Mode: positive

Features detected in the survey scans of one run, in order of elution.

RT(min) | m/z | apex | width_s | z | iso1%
6.69 | 130.009 | 2.2e1 | 4 | - | -
6.70 | 154.982 | 1.2e1 | 3 | - | -
6.71 | 158.000 | 3.3e1 | 25 | - | -
6.71 | 169.977 | 1.7e1 | 9 | - | -
6.71 | 100.008 | 8.1e0 | 2 | - | -
6.71 | 185.988 | 6.1e0 | 7 | - | -
6.71 | 1461.836 | 9.1e0 | 4 | - | -
6.71 | 184.986 | 8.6e0 | 4 | - | -
6.72 | 126.959 | 8.3e0 | 6 | - | -
6.73 | 111.981 | 2.8e1 | 2 | - | -
6.73 | 112.514 | 9.1e0 | 4 | - | -
6.74 | 142.987 | 7.1e0 | 4 | - | -
6.76 | 112.512 | 6.1e0 | 5 | - | -
6.77 | 110.017 | 2.4e1 | 6 | - | -
6.78 | 141.957 | 5.5e1 | 43 | - | -
6.78 | 142.957 | 8.1e0 | 4 | - | -
6.79 | 156.968 | 1.4e1 | 4 | - | -
6.80 | 111.519 | 1.3e1 | 2 | - | -
6.81 | 169.971 | 1.7e1 | 6 | - | -
6.81 | 139.985 | 1.0e1 | 6 | - | -
6.82 | 185.982 | 6.3e0 | 4 | - | -
6.82 | 112.014 | 3.2e1 | 4 | - | -
6.82 | 130.005 | 2.1e1 | 13 | - | -
6.82 | 112.966 | 9.3e0 | 5 | - | -
6.83 | 171.142 | 9.1e0 | 3 | - | -
6.83 | 102.091 | 7.1e0 | 6 | - | -
6.83 | 144.982 | 7.1e0 | 4 | - | -
6.84 | 791.200 | 8.1e0 | 3 | - | -
6.85 | 199.988 | 6.2e0 | 4 | - | -
6.87 | 140.998 | 8.1e0 | 6 | - | -
6.87 | 157.997 | 2.5e1 | 5 | - | -
6.88 | 145.926 | 1.4e1 | 9 | - | -
6.89 | 110.017 | 2.1e1 | 9 | - | -
6.89 | 114.968 | 1.2e1 | 7 | - | -
6.89 | 116.974 | 9.1e0 | 8 | - | -
6.91 | 111.517 | 1.2e1 | 8 | - | -
6.93 | 131.961 | 7.1e0 | 4 | - | -
6.93 | 158.000 | 3.6e1 | 8 | - | -
6.93 | 201.005 | 9.4e0 | 8 | - | -
6.93 | 137.986 | 9.1e0 | 7 | - | -
6.97 | 149.952 | 6.1e0 | 4 | - | -
6.98 | 102.094 | 1.0e1 | 6 | - | -
6.98 | 169.978 | 1.4e1 | 7 | - | -
6.98 | 143.030 | 1.0e1 | 5 | - | -
6.98 | 117.958 | 7.1e0 | 6 | - | -
7.00 | 110.020 | 2.0e1 | 4 | - | -
7.01 | 115.965 | 2.2e1 | 11 | - | -
7.02 | 557.154 | 2.0e1 | 3 | - | -
7.02 | 171.988 | 1.5e1 | 4 | - | -
7.03 | 497.125 | 4.4e1 | 3 | - | -
7.03 | 839.211 | 8.1e0 | 4 | - | -
7.04 | 165.984 | 6.1e0 | 6 | - | -
7.04 | 498.143 | 2.1e1 | 3 | - | -
7.04 | 139.985 | 1.6e1 | 5 | - | -
7.04 | 111.520 | 1.4e1 | 3 | - | -
7.06 | 113.013 | 9.1e0 | 9 | - | -
7.06 | 100.013 | 7.0e0 | 5 | - | -
7.07 | 154.990 | 2.2e1 | 7 | - | -
7.07 | 169.975 | 1.9e1 | 4 | - | -
7.07 | 149.951 | 7.1e0 | 4 | - | -
7.08 | 509.126 | 7.1e0 | 3 | - | -
7.09 | 145.925 | 1.2e1 | 5 | - | -
7.09 | 333.087 | 3.7e1 | 4 | - | -
7.10 | 429.988 | 1.5e1 | 4 | - | -
7.10 | 143.958 | 1.3e1 | 7 | - | -
7.10 | 139.020 | 9.1e0 | 5 | - | -
7.10 | 137.980 | 8.1e0 | 3 | - | -
7.11 | 112.015 | 3.3e1 | 20 | - | -
7.11 | 102.091 | 1.0e1 | 10 | - | -
7.11 | 116.974 | 7.1e0 | 3 | - | -
7.13 | 111.978 | 2.0e1 | 3 | - | -
7.14 | 186.955 | 5.3e1 | 13 | - | -
7.15 | 182.978 | 1.9e1 | 6 | - | -
7.16 | 360.269 | 4.0e1 | 2 | - | -
7.16 | 133.098 | 1.6e1 | 3 | - | -
7.16 | 135.112 | 1.6e1 | 4 | - | -
7.17 | 149.129 | 5.8e1 | 4 | - | -
7.17 | 177.123 | 2.5e1 | 4 | - | -
7.17 | 307.079 | 2.3e1 | 4 | - | -
7.17 | 213.149 | 2.0e1 | 3 | - | -
7.17 | 194.575 | 6.1e0 | 3 | - | -
7.18 | 163.039 | 1.0e1 | 4 | - | -
7.20 | 154.988 | 1.9e1 | 4 | - | -
7.20 | 139.024 | 7.6e0 | 2 | - | -
7.20 | 557.154 | 2.6e1 | 4 | - | -
7.20 | 143.030 | 8.1e0 | 4 | - | -
7.21 | 117.957 | 8.8e0 | 10 | - | -
7.22 | 497.131 | 2.9e1 | 6 | - | -
7.25 | 102.010 | 2.0e1 | 5 | - | -
7.25 | 159.965 | 1.4e1 | 4 | - | -
7.26 | 145.927 | 1.3e1 | 3 | - | -
7.26 | 171.984 | 1.0e1 | 5 | - | -
7.27 | 112.012 | 3.6e1 | 9 | - | -
7.27 | 139.984 | 1.7e1 | 9 | - | -
7.27 | 116.974 | 1.0e1 | 4 | - | -
7.28 | 154.994 | 2.1e1 | 3 | - | -
7.30 | 130.005 | 2.0e1 | 18 | - | -
7.30 | 171.993 | 1.5e1 | 7 | - | -
7.31 | 659.126 | 2.6e1 | 3 | - | -
7.31 | 100.508 | 1.5e1 | 5 | - | -
7.31 | 112.516 | 9.1e0 | 6 | - | -
7.32 | 112.013 | 3.4e1 | 15 | - | -
7.33 | 115.963 | 2.0e1 | 22 | - | -
7.33 | 143.033 | 7.7e0 | 3 | - | -
7.35 | 111.515 | 1.3e1 | 11 | - | -
7.37 | 128.953 | 5.3e1 | 7 | - | -
7.37 | 100.505 | 2.2e1 | 15 | - | -
7.37 | 114.964 | 1.2e1 | 8 | - | -
7.37 | 154.989 | 1.7e1 | 5 | - | -
7.37 | 165.984 | 6.1e0 | 3 | - | -
7.39 | 186.956 | 4.9e1 | 12 | - | -
7.39 | 157.999 | 2.9e1 | 7 | - | -
7.40 | 226.179 | 2.7e1 | 4 | - | -
7.40 | 143.961 | 1.2e1 | 4 | - | -
7.41 | 100.010 | 7.1e0 | 5 | - | -
7.42 | 110.016 | 2.7e1 | 30 | - | -
7.42 | 169.976 | 1.5e1 | 4 | - | -
7.42 | 145.927 | 1.2e1 | 4 | - | -
7.42 | 236.941 | 9.1e0 | 6 | - | -
7.42 | 473.112 | 6.1e0 | 4 | - | -
7.43 | 182.980 | 1.9e1 | 3 | - | -
7.46 | 184.982 | 1.0e1 | 4 | - | -
7.47 | 100.509 | 1.9e1 | 12 | - | -
7.47 | 159.969 | 1.2e1 | 9 | - | -
7.48 | 158.005 | 2.7e1 | 6 | - | -
7.48 | 117.956 | 9.1e0 | 6 | - | -
7.48 | 111.982 | 2.4e1 | 11 | - | -
7.48 | 112.520 | 8.1e0 | 6 | - | -
7.48 | 140.991 | 7.1e0 | 8 | - | -
7.49 | 111.520 | 1.2e1 | 7 | - | -
7.50 | 144.982 | 6.1e0 | 4 | - | -
7.51 | 112.958 | 1.8e1 | 6 | - | -
7.51 | 102.091 | 1.1e1 | 6 | - | -
7.51 | 143.963 | 9.1e0 | 5 | - | -
7.53 | 165.987 | 7.2e0 | 4 | - | -
7.53 | 285.065 | 1.7e1 | 2 | - | -
7.53 | 211.129 | 1.2e1 | 4 | - | -
7.54 | 165.127 | 5.2e1 | 3 | - | -
7.54 | 147.116 | 4.3e1 | 3 | - | -
7.54 | 102.010 | 1.1e1 | 7 | - | -
7.54 | 156.964 | 9.6e0 | 5 | - | -
7.55 | 165.123 | 5.1e1 | 5 | - | -
7.55 | 323.077 | 3.4e1 | 3 | - | -
7.55 | 158.000 | 3.0e1 | 4 | - | -
7.55 | 139.982 | 1.4e1 | 7 | - | -
7.55 | 201.009 | 8.1e0 | 3 | - | -
7.57 | 100.505 | 1.2e1 | 4 | - | -
7.59 | 376.301 | 5.4e1 | 3 | - | -
7.59 | 151.117 | 1.1e1 | 5 | - | -
7.59 | 377.311 | 1.0e1 | 4 | - | -
7.60 | 213.147 | 4.6e1 | 4 | - | -
7.60 | 278.220 | 3.6e1 | 4 | - | -
7.60 | 719.386 | 3.5e1 | 3 | - | -
7.60 | 196.143 | 2.8e1 | 3 | - | -
7.60 | 133.100 | 2.4e1 | 3 | - | -
7.60 | 489.353 | 1.3e1 | 3 | - | -
7.60 | 186.575 | 6.1e0 | 3 | - | -
7.61 | 481.317 | 1.7e1 | 6 | - | -
7.61 | 599.162 | 1.4e1 | 3 | - | -
7.62 | 308.086 | 1.8e1 | 4 | - | -
7.62 | 612.274 | 1.3e1 | 4 | - | -
7.62 | 384.156 | 1.1e1 | 3 | - | -
7.64 | 110.014 | 1.9e1 | 2 | - | -
7.64 | 145.921 | 8.0e0 | 6 | - | -
7.65 | 145.931 | 1.2e1 | 8 | - | -
7.66 | 236.933 | 7.3e0 | 5 | - | -
7.68 | 114.969 | 1.5e1 | 3 | - | -
7.69 | 169.976 | 1.6e1 | 6 | - | -
7.70 | 111.520 | 1.2e1 | 4 | - | -
7.70 | 185.150 | 6.1e0 | 3 | - | -
7.70 | 133.100 | 3.6e1 | 4 | - | -
7.70 | 121.100 | 3.1e1 | 3 | - | -
7.70 | 110.018 | 1.4e1 | 4 | - | -
7.70 | 123.081 | 1.3e1 | 4 | - | -
7.70 | 102.086 | 9.1e0 | 9 | - | -
7.71 | 119.084 | 5.2e1 | 3 | - | -
7.71 | 749.291 | 3.9e1 | 4 | - | -
7.71 | 135.117 | 3.4e1 | 4 | - | -
7.71 | 752.282 | 2.3e1 | 3 | - | -
7.71 | 105.068 | 2.2e1 | 3 | - | -
7.71 | 720.326 | 1.6e1 | 2 | - | -
7.72 | 137.132 | 4.6e1 | 4 | - | -
7.72 | 237.143 | 3.2e1 | 3 | - | -
7.74 | 115.966 | 1.5e1 | 2 | - | -
7.74 | 102.091 | 9.1e0 | 3 | - | -
7.75 | 178.994 | 7.1e0 | 4 | - | -
7.77 | 112.962 | 1.6e1 | 9 | - | -
7.77 | 143.954 | 1.3e1 | 3 | - | -
7.79 | 111.984 | 2.1e1 | 7 | - | -
7.79 | 149.948 | 1.1e1 | 5 | - | -
7.79 | 139.020 | 6.1e0 | 5 | - | -
7.82 | 141.958 | 5.1e1 | 11 | - | -
7.82 | 184.987 | 9.1e0 | 9 | - | -
7.83 | 111.516 | 1.3e1 | 11 | - | -
7.84 | 158.000 | 3.2e1 | 20 | - | -
7.84 | 112.013 | 3.2e1 | 15 | - | -
7.84 | 130.007 | 1.6e1 | 5 | - | -
7.86 | 139.987 | 1.7e1 | 6 | - | -
7.86 | 169.970 | 1.6e1 | 3 | - | -
7.86 | 131.971 | 7.1e0 | 4 | - | -
7.86 | 114.970 | 1.0e1 | 4 | - | -
7.87 | 100.505 | 1.7e1 | 17 | - | -
7.88 | 117.963 | 7.1e0 | 5 | - | -
7.89 | 147.966 | 7.1e0 | 4 | - | -
7.90 | 185.973 | 6.1e0 | 4 | - | -
7.91 | 110.014 | 2.7e1 | 6 | - | -
7.91 | 236.930 | 6.1e0 | 3 | - | -
7.91 | 208.942 | 6.1e0 | 3 | - | -
7.92 | 112.015 | 4.4e1 | 16 | - | -
7.92 | 112.957 | 1.8e1 | 9 | - | -
7.92 | 115.962 | 1.8e1 | 2 | - | -
7.92 | 102.009 | 9.9e0 | 5 | - | -
7.93 | 112.517 | 1.1e1 | 2 | - | -
7.93 | 111.520 | 1.0e1 | 5 | - | -
7.94 | 257.219 | 2.8e1 | 5 | - | -
7.94 | 111.982 | 2.4e1 | 9 | - | -
7.94 | 602.348 | 1.4e1 | 4 | - | -
7.94 | 681.265 | 9.1e0 | 4 | - | -
7.95 | 141.003 | 6.7e0 | 7 | - | -
7.96 | 607.290 | 2.2e1 | 5 | - | -
7.96 | 609.261 | 8.1e0 | 5 | - | -
7.97 | 568.307 | 3.5e1 | 5 | - | -
7.97 | 531.286 | 3.9e1 | 5 | 1 | 44
7.97 | 110.017 | 3.0e1 | 35 | - | -
7.98 | 111.978 | 2.1e1 | 4 | - | -
7.98 | 156.975 | 1.5e1 | 6 | - | -
7.98 | 149.950 | 7.1e0 | 11 | - | -
7.98 | 391.268 | 6.1e0 | 4 | - | -
7.99 | 143.038 | 6.7e0 | 4 | - | -
8.00 | 275.878 | 7.1e0 | 4 | - | -
8.01 | 110.517 | 6.1e0 | 6 | - | -
8.03 | 154.984 | 1.7e1 | 6 | - | -
8.03 | 114.966 | 1.2e1 | 9 | - | -
8.04 | 115.965 | 2.1e1 | 14 | - | -
8.04 | 113.020 | 7.8e0 | 4 | - | -
8.05 | 139.987 | 1.5e1 | 7 | - | -
8.07 | 130.009 | 1.3e1 | 13 | - | -
8.08 | 111.520 | 1.4e1 | 3 | - | -
8.08 | 241.883 | 1.3e1 | 3 | - | -
8.08 | 186.954 | 4.4e1 | 6 | - | -
8.08 | 100.507 | 1.9e1 | 28 | - | -
8.11 | 117.935 | 7.1e0 | 7 | - | -
8.12 | 111.979 | 2.0e1 | 3 | - | -
8.12 | 201.011 | 7.1e0 | 6 | - | -
8.15 | 112.012 | 3.8e1 | 9 | - | -
8.15 | 241.882 | 1.5e1 | 4 | - | -
8.15 | 113.015 | 9.1e0 | 7 | - | -
8.15 | 275.880 | 6.1e0 | 4 | - | -
8.16 | 186.958 | 5.0e1 | 8 | - | -
8.16 | 228.204 | 9.1e0 | 4 | - | -
8.16 | 126.962 | 7.1e0 | 5 | - | -
8.17 | 111.513 | 7.6e0 | 6 | - | -
8.19 | 154.989 | 2.6e1 | 4 | 1 | 12
8.19 | 139.987 | 2.0e1 | 5 | - | -
8.19 | 112.518 | 8.1e0 | 4 | - | -
8.22 | 159.957 | 1.3e1 | 3 | - | -
8.23 | 186.955 | 4.9e1 | 7 | - | -
8.23 | 165.974 | 7.1e0 | 4 | - | -
8.24 | 141.957 | 5.7e1 | 21 | - | -
8.24 | 145.963 | 6.1e0 | 6 | - | -
8.25 | 156.967 | 1.2e1 | 9 | - | -
8.25 | 100.009 | 6.9e0 | 4 | - | -
8.26 | 117.934 | 8.2e0 | 7 | - | -
8.27 | 102.090 | 1.0e1 | 5 | - | -
8.27 | 229.199 | 9.1e0 | 5 | - | -
8.28 | 115.967 | 2.1e1 | 5 | - | -
8.30 | 145.927 | 1.6e1 | 7 | - | -
8.30 | 262.847 | 7.1e0 | 5 | - | -
8.31 | 228.191 | 4.5e1 | 8 | - | -
8.31 | 115.962 | 2.6e1 | 10 | - | -
8.31 | 169.978 | 1.5e1 | 4 | - | -
8.34 | 111.982 | 2.5e1 | 35 | - | -
8.34 | 124.954 | 7.1e0 | 7 | - | -
8.35 | 113.014 | 7.1e0 | 5 | - | -
8.36 | 111.517 | 1.4e1 | 17 | - | -
8.36 | 143.959 | 1.4e1 | 5 | - | -
8.36 | 126.957 | 6.4e0 | 4 | - | -
8.37 | 102.093 | 1.0e1 | 4 | - | -
8.38 | 169.973 | 2.1e1 | 11 | - | -
8.38 | 139.983 | 1.5e1 | 4 | - | -
8.38 | 175.144 | 1.0e1 | 4 | - | -
8.40 | 113.008 | 9.1e0 | 4 | - | -
8.40 | 208.940 | 6.3e0 | 4 | - | -
8.41 | 158.002 | 2.9e1 | 11 | - | -
8.41 | 102.087 | 9.1e0 | 6 | - | -
8.41 | 186.954 | 4.7e1 | 8 | - | -
8.43 | 112.518 | 1.3e1 | 2 | - | -
8.44 | 130.006 | 2.1e1 | 5 | - | -
8.46 | 139.984 | 1.8e1 | 6 | - | -
8.47 | 125.973 | 1.0e1 | 2 | - | -
8.47 | 112.511 | 9.1e0 | 3 | - | -
8.50 | 171.989 | 1.4e1 | 6 | - | -
8.50 | 236.929 | 9.1e0 | 2 | - | -
8.51 | 186.955 | 5.8e1 | 11 | - | -
8.51 | 128.950 | 4.8e1 | 17 | - | -
8.51 | 125.971 | 7.1e0 | 3 | - | -
8.52 | 158.000 | 2.9e1 | 6 | - | -
8.52 | 199.977 | 8.1e0 | 4 | - | -
8.53 | 114.972 | 1.0e1 | 12 | - | -
8.53 | 102.091 | 8.1e0 | 6 | - | -
8.55 | 130.006 | 2.0e1 | 10 | - | -
8.55 | 258.888 | 1.3e1 | 4 | - | -
8.57 | 187.952 | 7.1e0 | 4 | - | -
8.59 | 154.991 | 2.1e1 | 5 | - | -
8.59 | 228.190 | 7.1e0 | 4 | - | -
8.61 | 169.973 | 1.7e1 | 4 | - | -
8.63 | 143.954 | 1.1e1 | 7 | - | -
8.63 | 147.966 | 8.1e0 | 2 | - | -
8.63 | 158.000 | 2.9e1 | 4 | - | -
8.63 | 100.006 | 8.1e0 | 7 | - | -
8.63 | 139.020 | 8.1e0 | 3 | - | -
8.63 | 171.142 | 7.1e0 | 6 | - | -
8.64 | 139.987 | 1.9e1 | 2 | - | -
8.66 | 102.008 | 1.3e1 | 6 | - | -
8.66 | 182.979 | 1.3e1 | 9 | - | -
8.66 | 236.931 | 8.1e0 | 6 | - | -
8.67 | 156.960 | 9.1e0 | 5 | - | -
8.67 | 303.886 | 7.9e0 | 6 | - | -
8.68 | 111.515 | 1.6e1 | 4 | - | -
8.68 | 102.085 | 7.1e0 | 4 | - | -
8.70 | 171.992 | 1.3e1 | 4 | - | -
8.70 | 258.880 | 1.1e1 | 5 | - | -
8.71 | 165.985 | 9.1e0 | 6 | - | -
8.71 | 144.983 | 7.1e0 | 8 | - | -
8.72 | 112.961 | 1.8e1 | 7 | - | -
8.74 | 243.874 | 8.0e0 | 6 | - | -
8.75 | 139.987 | 2.1e1 | 5 | - | -
8.75 | 126.952 | 6.1e0 | 4 | - | -
8.77 | 100.013 | 7.1e0 | 9 | - | -
8.79 | 130.968 | 4.6e1 | 4 | - | -
8.79 | 128.952 | 5.5e1 | 33 | - | -
8.80 | 154.989 | 2.0e1 | 6 | - | -
8.80 | 112.955 | 1.2e1 | 4 | - | -
8.81 | 155.984 | 7.1e0 | 3 | - | -
8.82 | 102.011 | 1.5e1 | 10 | - | -
8.83 | 149.952 | 9.1e0 | 4 | - | -
8.84 | 163.987 | 7.1e0 | 3 | - | -
8.86 | 112.516 | 1.1e1 | 9 | - | -
8.87 | 130.003 | 9.8e0 | 5 | - | -
8.87 | 113.014 | 8.1e0 | 6 | - | -
8.90 | 100.506 | 2.4e1 | 14 | - | -
8.90 | 111.515 | 1.6e1 | 3 | - | -
8.90 | 303.883 | 1.3e1 | 5 | - | -
8.94 | 186.954 | 4.7e1 | 28 | - | -
8.95 | 111.520 | 1.2e1 | 7 | - | -
8.96 | 159.962 | 1.4e1 | 8 | - | -
8.96 | 141.001 | 8.1e0 | 7 | - | -
8.97 | 112.517 | 1.3e1 | 6 | - | -
8.97 | 112.966 | 1.1e1 | 4 | - | -
8.98 | 130.007 | 2.0e1 | 12 | - | -
8.99 | 101.068 | 6.1e0 | 6 | - | -
9.00 | 145.926 | 1.4e1 | 3 | - | -
9.00 | 149.950 | 8.1e0 | 4 | - | -
9.03 | 153.970 | 8.1e0 | 5 | - | -
9.04 | 165.987 | 7.2e0 | 6 | - | -
9.07 | 112.952 | 1.1e1 | 3 | - | -
9.07 | 169.977 | 1.8e1 | 9 | - | -
9.07 | 149.954 | 6.1e0 | 4 | - | -
9.09 | 139.984 | 2.3e1 | 8 | - | -
9.10 | 154.988 | 2.0e1 | 8 | - | -
9.11 | 471.238 | 1.0e1 | 3 | - | -
9.12 | 487.085 | 2.0e1 | 7 | - | -
9.12 | 111.518 | 1.7e1 | 13 | - | -
9.12 | 263.086 | 1.4e1 | 4 | - | -
9.12 | 102.092 | 1.1e1 | 6 | - | -
9.12 | 130.005 | 2.1e1 | 12 | - | -
9.12 | 482.100 | 1.0e1 | 4 | - | -
9.13 | 405.210 | 3.2e1 | 6 | - | -
9.13 | 281.099 | 3.2e1 | 7 | - | -
9.14 | 425.129 | 4.3e1 | 6 | - | -
9.14 | 475.240 | 2.0e1 | 5 | - | -
9.14 | 323.036 | 1.3e1 | 3 | - | -
9.14 | 440.086 | 1.0e1 | 6 | - | -
9.14 | 122.073 | 9.1e0 | 5 | - | -
9.15 | 419.223 | 5.6e1 | 8 | - | -
9.15 | 791.350 | 2.0e1 | 6 | - | -
9.15 | 366.037 | 1.2e1 | 6 | - | -
9.15 | 391.281 | 1.1e1 | 5 | - | -
9.15 | 127.966 | 6.1e0 | 6 | - | -
9.16 | 790.361 | 4.2e1 | 3 | - | -
9.16 | 171.987 | 1.2e1 | 6 | - | -
9.16 | 101.073 | 8.1e0 | 7 | - | -
9.17 | 159.968 | 1.4e1 | 4 | - | -
9.18 | 111.981 | 2.1e1 | 8 | - | -
9.22 | 128.948 | 4.8e1 | 11 | - | -
9.22 | 130.967 | 4.7e1 | 6 | - | -
9.22 | 140.999 | 9.2e0 | 5 | - | -
9.23 | 208.941 | 6.8e0 | 8 | - | -
9.26 | 112.962 | 1.4e1 | 4 | - | -
9.27 | 139.982 | 2.3e1 | 3 | - | -
9.27 | 241.881 | 1.4e1 | 4 | - | -
9.28 | 113.013 | 1.2e1 | 8 | - | -
9.28 | 182.991 | 8.1e0 | 5 | - | -
9.29 | 158.003 | 3.0e1 | 2 | - | -
9.29 | 130.009 | 1.7e1 | 7 | - | -
9.29 | 143.959 | 1.4e1 | 12 | - | -
9.29 | 140.993 | 1.4e1 | 4 | - | -
9.30 | 186.956 | 4.2e1 | 10 | - | -
9.30 | 102.090 | 9.1e0 | 5 | - | -
9.31 | 141.960 | 5.3e1 | 10 | - | -
